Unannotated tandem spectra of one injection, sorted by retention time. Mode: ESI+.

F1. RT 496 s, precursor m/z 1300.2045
strong (>30%): 337.1486 321.1544 271.1171
medium (5-30%): 307.1385 349.2208 287.1113 483.2037 323.1326 439.1779 338.1527 253.1082 289.1276 431.1892 293.1216 497.2219 309.1165 269.1017 447.1846

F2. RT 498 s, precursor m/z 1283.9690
strong (>30%): 321.1539 337.1487 271.1169 349.2209 307.1380
medium (5-30%): 439.1792 253.1069 293.1225 189.1486 322.1572 338.1528 289.1277 431.1885 497.2213 467.2113 257.1013 171.1380 350.2248

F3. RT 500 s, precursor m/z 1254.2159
strong (>30%): 271.1172 321.1535 307.1379 453.1951 439.1791 253.1063 349.2214
medium (5-30%): 257.1011 289.1281 467.2107 239.0914 431.1899 293.1223 322.1572 417.1746 171.1378 272.1208 308.1420

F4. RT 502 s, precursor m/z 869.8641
strong (>30%): 851.3707 731.3381 852.3731
medium (5-30%): 732.3418 594.2552 833.3633 258.1225 612.2642 396.1642 210.0877 454.1969 576.2434 474.2212 595.2548 456.2102 853.3784 315.1451 555.2415

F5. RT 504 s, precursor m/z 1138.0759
strong (>30%): 271.1176 321.1532 323.1323 307.1375 253.1071 349.2210 189.1480
medium (5-30%): 171.1388 289.1281 324.1360 469.1894 272.1202 239.0907 431.1917 322.1576 467.2103 309.1179 257.1010

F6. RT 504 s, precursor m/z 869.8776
strong (>30%): 851.3710 852.3719 731.3386 594.2519
medium (5-30%): 732.3391 454.1960 853.3785 612.2672 315.1443 456.2109 683.3038 258.1233 615.2813 665.2917 834.3633 713.3265 433.2194 660.2938

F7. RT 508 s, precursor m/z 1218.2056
strong (>30%): 321.1543 271.1179 307.1369 337.1470 349.2213
medium (5-30%): 239.0920 289.1284 308.1424 171.1384 253.1082 483.2063 257.1029 431.1879 381.1525 322.1591 467.2109 246.1718 287.1102

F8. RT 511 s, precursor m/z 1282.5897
strong (>30%): 321.1538 337.1491 271.1173 307.1382 349.2215
medium (5-30%): 439.1799 289.1269 322.1577 467.2107 253.1063 171.1386 453.1957 257.1025 431.1895 189.1486 338.1513 293.1229 281.1737

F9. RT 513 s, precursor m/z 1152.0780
strong (>30%): 321.1541 271.1171 337.1485 307.1383 349.2218 171.1381
medium (5-30%): 253.1068 289.1274 189.1484 287.1118 322.1569 467.2105 431.1895 272.1204 257.1013 447.1848 269.1017 338.1519

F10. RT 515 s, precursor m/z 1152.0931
strong (>30%): 321.1541 337.1490 271.1177 349.2217 307.1377 171.1383
medium (5-30%): 189.1489 253.1070 289.1279 322.1574 272.1203 257.1023 338.1525 431.1889 281.1736 269.1015 287.1120 335.2052

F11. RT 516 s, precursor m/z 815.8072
strong (>30%): 271.1178 321.1537 171.1384 253.1070 289.1270 307.1386
medium (5-30%): 257.1013 189.1482 322.1578 245.1009 281.1744 161.0818 349.2213 239.0902 254.1107 272.1204 209.0804 431.1928

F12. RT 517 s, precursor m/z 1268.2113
strong (>30%): 321.1537 271.1168 321.1896
medium (5-30%): 307.1381 322.1570 467.2101 253.1053 289.1275 431.1887 272.1200 481.2260 257.1005 253.1427 481.2629 399.1635 239.0912 449.1988
weak (<5%): 308.1414

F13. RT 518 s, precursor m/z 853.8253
strong (>30%): 835.3752 836.3776
medium (5-30%): 578.2583 837.3795 817.3643 596.2692 258.1238 818.3709 560.2479 649.2946 438.1976 521.2374 764.3365 715.3361 819.3645 597.2753 706.3203 403.1618

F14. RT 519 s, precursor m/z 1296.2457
strong (>30%): 321.1538 349.2209 271.1176
medium (5-30%): 307.1381 322.1569 253.1071 171.1387 189.1483 431.1888 289.1275 467.2111 481.2260 350.2243 272.1205 335.2052 303.1447 449.1996 281.1745

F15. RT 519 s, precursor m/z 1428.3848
strong (>30%): 321.1539 349.2213
medium (5-30%): 271.1171 439.1793 307.1382 467.2108 322.1569 431.1897 481.2259 509.2943 350.2260 289.1280 253.1065 627.2814 641.3002 449.1996 335.2050 453.1952

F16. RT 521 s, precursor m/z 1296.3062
strong (>30%): 321.1534 349.2215 271.1169
medium (5-30%): 322.1578 307.1379 467.2094 253.1057 431.1898 365.2156 350.2251 171.1382 289.1266 335.2050 189.1490 1121.5586 1151.5695 161.0813 281.1754

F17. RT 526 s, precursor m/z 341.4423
strong (>30%): 324.1953
medium (5-30%): 268.2054 264.1746 325.1979 217.0971 242.1180 306.1862 282.1859 267.1985 268.1328 295.2168 224.1077 269.2088
weak (<5%): 266.1897 280.2071 214.0876 231.1132 254.1176

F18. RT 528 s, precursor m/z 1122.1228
strong (>30%): 271.1177 307.1382 321.1540 253.1070 349.2211 289.1278
medium (5-30%): 171.1383 257.1015 453.1956 239.0911 189.1486 272.1214 293.1227 467.2107 431.1896 381.1532 417.1734 335.2053

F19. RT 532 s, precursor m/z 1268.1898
strong (>30%): 321.1545 349.2220 271.1177
medium (5-30%): 439.1804 307.1385 322.1573 289.1278 253.1071 171.1384 189.1485 467.2106 431.1900 257.1020 293.1225 350.2249 275.1124 481.2262 245.1018

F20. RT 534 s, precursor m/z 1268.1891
strong (>30%): 321.1548 271.1180 349.2220
medium (5-30%): 307.1385 439.1802 322.1576 253.1071 289.1282 171.1383 467.2118 431.1903 189.1489 257.1020 350.2249 293.1228 275.1119 272.1205 481.2269

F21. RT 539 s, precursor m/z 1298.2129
strong (>30%): 321.1541 337.1491 349.2215
medium (5-30%): 322.1574 497.2219 271.1179 338.1520 189.1490 171.1380 293.1221 275.1127 350.2255 257.1024 453.1953
weak (<5%): 481.2263 657.2943 281.1746 253.1071

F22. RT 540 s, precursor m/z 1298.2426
strong (>30%): 321.1538 337.1486 349.2213
medium (5-30%): 322.1575 271.1173 189.1486 497.2212 293.1232 338.1526 171.1381 453.1956 275.1126 1165.5884 350.2242 481.2250 509.2965
weak (<5%): 257.1018 269.1035

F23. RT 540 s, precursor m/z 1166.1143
strong (>30%): 321.1532 337.1482 349.2221
medium (5-30%): 171.1381 189.1487 271.1176 322.1579 289.1267 338.1505 281.1743 323.1584 350.2252 303.1432 272.1219 497.2187
weak (<5%): 161.0825 331.2118 481.2287

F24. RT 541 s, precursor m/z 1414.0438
strong (>30%): 321.1542 271.1168 307.1381 349.2212 439.1796 467.2093 453.1964 253.1071 431.1897
medium (5-30%): 417.1748 257.1014 322.1576 289.1278 189.1481 399.1649 293.1225 627.2830 171.1384

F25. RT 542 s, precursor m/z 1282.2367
strong (>30%): 321.1539 271.1172 349.2212 307.1385 467.2108 453.1952
medium (5-30%): 289.1280 253.1063 257.1020 431.1891 322.1582 308.1418 239.0917 417.1749 189.1480 399.1627 171.1377 245.1022

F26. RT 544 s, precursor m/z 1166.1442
strong (>30%): 321.1538 337.1487 349.2206
medium (5-30%): 271.1176 171.1376 322.1577 269.1010 189.1487 497.2184 338.1526 287.1113 350.2246 161.0810 301.1268 303.1419 1136.5820 272.1203 323.1610

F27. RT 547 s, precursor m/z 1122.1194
strong (>30%): 321.1538 307.1378 271.1169 349.2217 171.1389 189.1481
medium (5-30%): 253.1068 289.1271 322.1572 431.1893 257.1013 245.1020 308.1407 281.1744 467.2114 272.1205 432.1887 335.2054

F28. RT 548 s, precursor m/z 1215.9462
strong (>30%): 321.1547 241.0468 253.1064 511.1568 349.2182 351.0838 381.1592 307.1398 562.1968 271.1172 417.1681 401.1201

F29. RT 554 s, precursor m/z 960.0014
strong (>30%): 441.3718 423.3613 442.3750 424.3641
medium (5-30%): 599.3925 405.3503 600.3955 321.0809 383.3284 203.1793 217.1950 163.0601 581.3821 315.2672 339.0916 443.3780
weak (<5%): 247.2046 221.1900

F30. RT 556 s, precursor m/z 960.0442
strong (>30%): 441.3713 423.3613 442.3757 424.3636
medium (5-30%): 599.3919 455.3508 405.3509 221.1897 163.0601 339.0911 321.0802 600.3954 456.3531 219.1734 315.2668 383.3304 217.1943 581.3817

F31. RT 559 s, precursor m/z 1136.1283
strong (>30%): 321.1544 271.1180 349.2215
medium (5-30%): 171.1381 307.1386 253.1071 289.1281 189.1485 322.1578 431.1897 467.2115 272.1205 350.2244 281.1743 257.1020 303.1441 161.0810 245.1017

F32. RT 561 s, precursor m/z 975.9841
strong (>30%): 321.1538 271.1176 253.1061 307.1385 171.1375 349.2209
medium (5-30%): 189.1487 272.1201 289.1267 322.1593 161.0802 669.3711 303.1426 177.0762 245.1000 467.2091 509.2916 281.1748

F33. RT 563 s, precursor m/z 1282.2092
strong (>30%): 321.1540 349.2211
medium (5-30%): 271.1172 322.1575 171.1383 189.1491 453.1946 293.1218 275.1122 257.1012 350.2243 481.2271 289.1275 281.1748 253.1073 303.1420
weak (<5%): 509.2935 431.1898

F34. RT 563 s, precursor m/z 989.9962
strong (>30%): 321.1536 171.1381 271.1180 349.2223
medium (5-30%): 189.1483 322.1577 303.1421 289.1276 331.2095 281.1743 323.1581 190.1531 350.2250 253.1051 259.1187 275.1122 161.0809

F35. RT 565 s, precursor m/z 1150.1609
strong (>30%): 321.1537 441.3727 423.3611 349.2199 442.3752
medium (5-30%): 271.1167 322.1568 424.3660 171.1384 599.3928 600.3977 189.1494 443.3780 161.0822 617.4047 405.3516 289.1273 383.3327

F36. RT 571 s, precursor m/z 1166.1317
strong (>30%): 321.1539 337.1493 171.1380 349.2211
medium (5-30%): 189.1486 322.1570 271.1173 943.5253 338.1530 281.1754 497.2239 287.1124 301.1278 269.1015 272.1204 289.1281
weak (<5%): 303.1452 161.0811

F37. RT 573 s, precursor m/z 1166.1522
strong (>30%): 321.1541 337.1489 349.2222
medium (5-30%): 189.1493 171.1385 322.1566 271.1180 338.1510 161.0819 461.2025 301.1287 289.1276 350.2248 303.1461 497.2206 272.1206 1005.5102 190.1508

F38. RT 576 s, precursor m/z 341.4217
strong (>30%): 324.1955
medium (5-30%): 325.1982 200.0710 268.2054 217.0966 158.0600 282.1842 182.0977 196.1117 202.0856
weak (<5%): 210.1259 156.0817 306.1843 184.1112 198.1264 208.1120 280.2056 295.2167

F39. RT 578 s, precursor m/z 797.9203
strong (>30%): 423.3614 441.3721 424.3650
medium (5-30%): 442.3743 599.3927 405.3499 217.1951 203.1792 221.1898 233.1897 247.2056 383.3302 365.3184 219.1749
weak (<5%): 315.2678 600.3956 425.3679 207.1742

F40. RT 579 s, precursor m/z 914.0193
strong (>30%): 441.3723 423.3615 442.3757
medium (5-30%): 424.3652 599.3922 405.3498 221.1899 217.1955 279.1073 203.1794 443.3783 383.3297 600.3950 305.0861 315.2677 425.3677
weak (<5%): 233.1903 225.0761

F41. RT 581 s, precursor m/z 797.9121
strong (>30%): 441.3719 423.3614 442.3758
medium (5-30%): 424.3643 599.3931 405.3501 217.1949 203.1794 315.2666 233.1887 247.2046 383.3304 600.3944 221.1892 219.1734 406.3552
weak (<5%): 443.3780 189.1624

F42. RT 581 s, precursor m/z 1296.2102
strong (>30%): 321.1548 349.2218 271.1176
medium (5-30%): 307.1388 322.1574 289.1280 253.1069 171.1383 189.1489 431.1907 467.2113 350.2246 481.2263 281.1746 303.1437
weak (<5%): 509.2946 257.1020 449.1996

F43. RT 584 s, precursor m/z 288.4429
strong (>30%): 270.2790

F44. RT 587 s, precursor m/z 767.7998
strong (>30%): 441.3712 423.3613 442.3750
medium (5-30%): 424.3639 405.3514 383.3299 203.1792 599.3921 315.2692 600.3935 217.1944 221.1899 247.2050 443.3760 365.3178 233.1907 229.1944 406.3534

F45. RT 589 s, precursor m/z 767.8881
strong (>30%): 423.3607 441.3716 424.3638
medium (5-30%): 442.3755 599.3923 383.3286 203.1798 405.3489 247.2054 233.1907 217.1948 219.1738 221.1895 425.3704 207.1750 195.1749 215.1794 275.2360

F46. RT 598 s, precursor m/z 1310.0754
strong (>30%): 321.1539 349.2210
medium (5-30%): 271.1184 322.1562 509.2939 171.1389 481.2262 189.1488 253.1085 303.1429 350.2238 641.3001 431.1883 289.1285 573.2508
weak (<5%): 413.1775 510.3008 281.1730

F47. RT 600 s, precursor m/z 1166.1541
strong (>30%): 321.1531 337.1501 349.2218
medium (5-30%): 271.1171 322.1574 171.1383 253.1081 338.1525 189.1471 303.1456 289.1275 447.1831 497.2227 323.1593 161.0810 429.1768 509.2982 448.1873

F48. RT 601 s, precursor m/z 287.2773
strong (>30%): 270.2781 170.0233 259.0872

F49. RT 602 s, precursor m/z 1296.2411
strong (>30%): 321.1537 217.1795 271.1177 199.1693 377.2516 439.1782
medium (5-30%): 307.1387 322.1566 431.1895 253.1062 289.1279 467.2105 1163.6100 293.1224 378.2553 481.2256 257.1019 272.1217

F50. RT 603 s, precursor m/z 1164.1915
strong (>30%): 321.1537 199.1696 217.1804 271.1174
medium (5-30%): 307.1385 377.2526 322.1573 253.1064 289.1289 467.2104 200.1726 218.1835 431.1924 254.1086 245.1013 309.2062 257.1028 303.1447

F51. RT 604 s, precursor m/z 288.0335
strong (>30%): 270.2790 271.2840
medium (5-30%): 244.2648

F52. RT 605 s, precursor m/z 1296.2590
strong (>30%): 321.1541 271.1176 307.1379 377.2522 217.1797
medium (5-30%): 199.1697 439.1797 467.2096 322.1574 289.1266 253.1071 431.1896 1163.6060 272.1209 257.1027 440.1847 1164.6110 275.1123

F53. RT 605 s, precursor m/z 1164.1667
strong (>30%): 321.1541 199.1702 271.1178 377.2514
medium (5-30%): 217.1796 307.1403 253.1076 289.1288 322.1559 309.2043 218.1834 431.1898 272.1186 467.2106 481.2265 257.0999 381.1535 399.1652

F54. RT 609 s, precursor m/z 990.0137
strong (>30%): 321.1534 171.1384
medium (5-30%): 271.1171 322.1568 349.2210 189.1493 161.0803 941.5076 281.1744 303.1429 829.4407 942.5112 259.1177 289.1283 350.2243 323.1596 217.1076 272.1206

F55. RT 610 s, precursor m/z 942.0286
strong (>30%): 439.3559 421.3447 440.3587
medium (5-30%): 422.3487 597.3765 245.1896 219.1741 381.3140 441.3630 409.3439 215.1794
weak (<5%): 410.3477 598.3799 615.3869 305.0855 287.0767 457.3667 382.3174

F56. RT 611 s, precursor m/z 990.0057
strong (>30%): 321.1539 171.1382 349.2212 271.1171
medium (5-30%): 189.1483 322.1576 281.1743 350.2280 941.5089 285.1336 829.4394 323.1602 289.1265 172.1411 161.0811 331.2094 190.1523 272.1212

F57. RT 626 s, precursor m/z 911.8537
strong (>30%): 439.3552 421.3451 440.3596
medium (5-30%): 422.3481 597.3783 219.1737 381.3145 279.1064 441.3642 635.4122 245.1896 598.3790 215.1781 217.1598 305.0889 273.2231 259.2055 457.3683

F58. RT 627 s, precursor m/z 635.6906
strong (>30%): 423.3607 441.3716 424.3638
medium (5-30%): 203.1797 217.1948 221.1892 405.3490 442.3745 233.1888 247.2059 201.1648 215.1798 219.1735 189.1644 173.1332 411.3606 271.2403 257.2263

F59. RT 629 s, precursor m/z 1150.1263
strong (>30%): 321.1544 349.2217
medium (5-30%): 171.1381 271.1181 189.1491 322.1577 350.2246 281.1747 285.1326 289.1271 303.1435
weak (<5%): 481.2260 323.1590 253.1063 509.2941 463.2173 331.2107 161.0818

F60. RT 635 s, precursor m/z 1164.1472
strong (>30%): 321.1537 199.1691 217.1802 271.1176
medium (5-30%): 377.2522 322.1567 307.1376 253.1063 289.1276 431.1896 467.2120 218.1821 200.1727 272.1213 303.1447 309.2054 308.1401 378.2560

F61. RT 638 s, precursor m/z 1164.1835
strong (>30%): 321.1534 199.1694 271.1176 217.1805
medium (5-30%): 377.2518 322.1570 253.1073 289.1281 307.1383 431.1896 467.2127 272.1227 218.1842 200.1740 303.1434 481.2241 257.0997 363.2344

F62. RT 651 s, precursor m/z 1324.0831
strong (>30%): 321.1537 377.2523 217.1797 271.1180 199.1696
medium (5-30%): 322.1574 307.1387 253.1058 289.1280 431.1902 467.2104 378.2545 481.2260 309.2064 218.1837 272.1213 259.1173 303.1449

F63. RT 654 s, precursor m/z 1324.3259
strong (>30%): 321.1540 271.1172
medium (5-30%): 377.2523 217.1803 199.1705 307.1380 431.1892 322.1563 467.2103 481.2260 289.1281 253.1071 627.2831 363.2366 272.1219 449.2010 378.2545 257.1036

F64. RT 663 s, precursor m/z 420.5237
strong (>30%): 303.2315
medium (5-30%): 304.2350 175.1482 147.1185 233.1539 320.2576 229.1964
weak (<5%): 247.1677 285.2193 161.1329 173.1333 321.2581 305.2374 189.1625

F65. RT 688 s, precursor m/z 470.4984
strong (>30%): 341.2065 325.2107

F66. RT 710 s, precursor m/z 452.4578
strong (>30%): 311.2579
medium (5-30%): 312.2607 280.2625 216.0615

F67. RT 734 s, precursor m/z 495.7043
strong (>30%): 235.1484 247.1483 219.1165 195.1170 207.1160 223.1473 225.1635 261.1635 287.1787 209.1316 249.1637 221.1323 233.1333 382.2628 259.1486 237.1632 271.1481 193.1017

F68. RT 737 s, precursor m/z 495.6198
strong (>30%): 235.1484 233.1324 183.1168 261.1629 195.1172 221.1321 193.1007 287.1792 209.1325 249.1644 273.1633 223.1480 207.1158 247.1486 219.1162 301.1939 246.1368 181.1019

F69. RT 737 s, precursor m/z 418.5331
strong (>30%): 289.2158
medium (5-30%): 290.2195 175.1488 147.1174 156.1033 173.1312 181.1222 249.1839
weak (<5%): 197.1309 219.1390 291.2235 174.1356

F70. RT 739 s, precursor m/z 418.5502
strong (>30%): 289.2159
medium (5-30%): 290.2191 175.1486 147.1181 156.1022 181.1234
weak (<5%): 173.1319 247.1691 219.1372 249.1809 161.1336 174.1407 148.1215 233.1550 271.2039 291.2213 189.1630 207.1389

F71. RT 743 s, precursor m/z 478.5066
strong (>30%): 337.2730
medium (5-30%): 338.2763 306.2779
weak (<5%): 307.2801 339.2770 263.2395 275.1720 216.0629 173.0222

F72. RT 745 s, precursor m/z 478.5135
strong (>30%): 337.2726
medium (5-30%): 306.2779 338.2759 275.1743 307.2774
weak (<5%): 216.0635 451.3244 263.2376 450.3180

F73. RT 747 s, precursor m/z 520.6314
strong (>30%): 184.0737
medium (5-30%): 502.3287 337.2724 258.1091 503.3327 185.0772
weak (<5%): 338.2764 450.3205 166.0628 443.2537 362.2668 496.3267 451.3212 402.2989 444.2598

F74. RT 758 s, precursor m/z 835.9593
strong (>30%): 289.2154 418.2953
medium (5-30%): 290.2169 419.2984 263.2006 271.2068 291.2201 248.1641
weak (<5%): 496.3265 245.1906 253.1938 289.1911 195.1380 440.2738 420.2983 156.1025 161.1323 495.3212

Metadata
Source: Sorangium cellulosum
Acquired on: maXis 4G
Sample: medium: A medium; strain: So ce38; method: auto-MS2; extract: culture extract
Data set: Sorangium cellulosum So ce38 and So ceGT47, various media, auto-MS2 and SPL-MS2
Accession: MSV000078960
